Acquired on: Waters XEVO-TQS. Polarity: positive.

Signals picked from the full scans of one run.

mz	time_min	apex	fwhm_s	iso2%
151.981	5.12	3.6e7	25	-
149.868	5.16	6.6e7	93	-
362.602	5.16	3.6e7	65	-
759.339	5.16	3.4e7	21	-
831.794	5.16	3.2e7	22	-
831.666	5.16	3.2e7	24	-
486.981	5.20	3.6e7	39	-
150.060	5.22	6.1e7	98	-
149.676	5.22	5.7e7	88	-
151.661	5.22	3.3e7	15	-
151.789	5.24	3.8e7	31	-
737.193	5.29	3.6e7	42	-
832.498	5.33	3.3e7	10	-
832.562	5.37	3.5e7	15	-
752.426	5.37	3.4e7	18	-
832.114	5.37	3.1e7	10	-
831.922	5.48	3.6e7	54	-
487.557	5.56	3.4e7	11	-
694.500	5.58	3.2e7	11	-
833.074	5.58	3.1e7	11	-
831.666	5.64	3.1e7	22	-
733.928	5.67	3.7e7	63	-
833.010	5.75	3.1e7	14	-
736.553	5.77	3.6e7	29	-
716.326	5.77	3.3e7	10	-
737.257	5.81	3.2e7	14	-
359.594	5.83	3.7e7	37	-
832.626	5.83	3.2e7	21	-
832.882	5.85	3.2e7	10	-
832.754	5.86	3.3e7	48	-
831.922	5.88	3.4e7	89	-
734.120	6.04	3.0e7	8	-
831.730	6.05	3.2e7	47	-
760.171	6.09	3.1e7	8	-
832.690	6.11	3.1e7	13	-
832.498	6.11	3.0e7	10	-
612.249	6.15	3.0e7	5	-
831.666	6.19	3.1e7	31	-
409.077	6.19	3.0e7	10	-
832.114	6.25	3.1e7	17	-
485.764	6.30	3.2e7	13	-
716.326	6.30	3.2e7	10	-
832.946	6.34	3.2e7	32	-
832.626	6.36	3.0e7	14	-
752.362	6.38	3.4e7	22	-
515.786	6.38	3.1e7	13	-
832.114	6.42	3.1e7	17	-
736.553	6.44	3.7e7	165	-
737.257	6.44	3.6e7	53	-
760.107	6.44	3.4e7	77	-
305.628	6.45	3.1e7	10	-
832.882	6.47	3.4e7	49	-
831.730	6.47	3.2e7	23	-
612.249	6.51	3.1e7	22	-
760.235	6.53	2.9e7	21	-
831.666	6.61	3.2e7	26	-
515.786	6.68	3.2e7	38	-
760.171	6.68	3.1e7	26	-
832.114	6.80	3.3e7	9	-
832.434	6.80	3.0e7	8	-
752.362	6.85	3.3e7	29	-
686.371	6.85	3.2e7	22	-
409.077	6.91	3.4e7	9	-
832.498	6.91	2.8e7	13	-
612.249	6.93	3.1e7	23	-
832.754	6.97	3.1e7	41	-
734.120	7.01	3.8e7	40	-
832.818	7.05	3.2e7	22	-
832.562	7.10	3.0e7	7	-
832.882	7.12	3.4e7	24	-
831.666	7.12	3.0e7	5	-
833.010	7.18	3.2e7	18	-
832.946	7.18	3.1e7	10	-
757.419	7.22	3.4e7	17	-
459.711	7.29	3.0e7	16	-
487.557	7.31	3.3e7	31	-
832.690	7.37	2.8e7	7	-
515.786	7.41	3.0e7	19	-
752.362	7.46	3.4e7	17	-
832.882	7.56	3.2e7	34	-
832.626	7.58	2.9e7	5	-
716.326	7.62	3.0e7	13	-
409.077	7.62	3.0e7	14	-
612.249	7.64	3.1e7	7	-
832.178	7.64	3.0e7	8	-
487.557	7.65	3.1e7	16	-
734.120	7.65	3.1e7	14	-
831.666	7.71	3.1e7	31	-
515.786	7.77	3.0e7	8	-
730.152	7.79	3.5e7	10	-
359.594	7.83	3.6e7	11	-
487.621	7.86	3.1e7	13	-
832.114	7.90	3.5e7	66	-
734.120	7.90	3.4e7	15	-
737.257	7.90	3.3e7	33	-
686.371	7.90	3.2e7	42	-
736.488	7.90	3.2e7	14	-
832.690	7.98	3.3e7	18	-
832.626	7.98	3.2e7	6	-
752.362	8.00	3.4e7	33	-
760.171	8.04	3.2e7	17	-
833.010	8.05	3.0e7	7	-
832.434	8.09	3.1e7	13	-
612.249	8.13	3.0e7	16	-
832.946	8.19	3.4e7	69	-
832.818	8.19	3.3e7	69	-
757.419	8.21	2.9e7	8	-
831.666	8.23	3.0e7	6	-
832.626	8.24	3.0e7	13	-
832.882	8.28	3.1e7	22	-
515.786	8.32	2.9e7	8	-
459.711	8.34	3.3e7	18	-
760.171	8.36	3.1e7	10	-
305.628	8.40	2.8e7	7	-
737.321	8.45	3.2e7	8	-
359.594	8.51	3.7e7	50	-
832.754	8.53	2.9e7	13	-
832.818	8.57	3.1e7	11	-
833.010	8.57	3.1e7	8	-
734.120	8.59	3.5e7	58	-
831.730	8.59	3.4e7	112	-
832.690	8.59	3.1e7	8	-
515.786	8.72	3.0e7	16	-
737.257	8.78	3.2e7	22	-
832.882	8.83	3.0e7	19	-
832.946	8.87	3.2e7	14	-
485.764	9.03	3.4e7	14	-
832.754	9.03	3.3e7	26	-
832.626	9.03	3.2e7	21	-
694.500	9.04	3.4e7	40	-
757.419	9.08	3.2e7	79	-
459.711	9.10	3.2e7	27	-
760.235	9.12	2.9e7	7	-
832.882	9.16	3.2e7	25	-
832.562	9.16	3.0e7	21	-
832.178	9.23	3.0e7	13	-
612.249	9.27	3.2e7	9	-
832.818	9.29	3.0e7	10	-
752.362	9.31	3.2e7	14	-
832.690	9.33	3.2e7	13	-
515.786	9.35	3.1e7	16	-
686.371	9.37	3.2e7	26	-
487.621	9.37	3.1e7	17	-
359.594	9.39	3.9e7	18	-
831.666	9.39	3.1e7	62	-
737.257	9.39	3.1e7	16	-
832.178	9.56	3.0e7	9	-
734.120	9.58	3.3e7	39	-
832.754	9.69	3.1e7	22	-
832.946	9.69	3.0e7	8	-
832.434	9.81	3.0e7	13	-
832.882	9.82	2.9e7	13	-
831.602	9.84	3.1e7	7	-
832.818	9.84	3.0e7	7	-
459.711	9.88	2.9e7	10	-
832.690	9.90	3.0e7	7	-
832.178	9.94	2.8e7	6	-
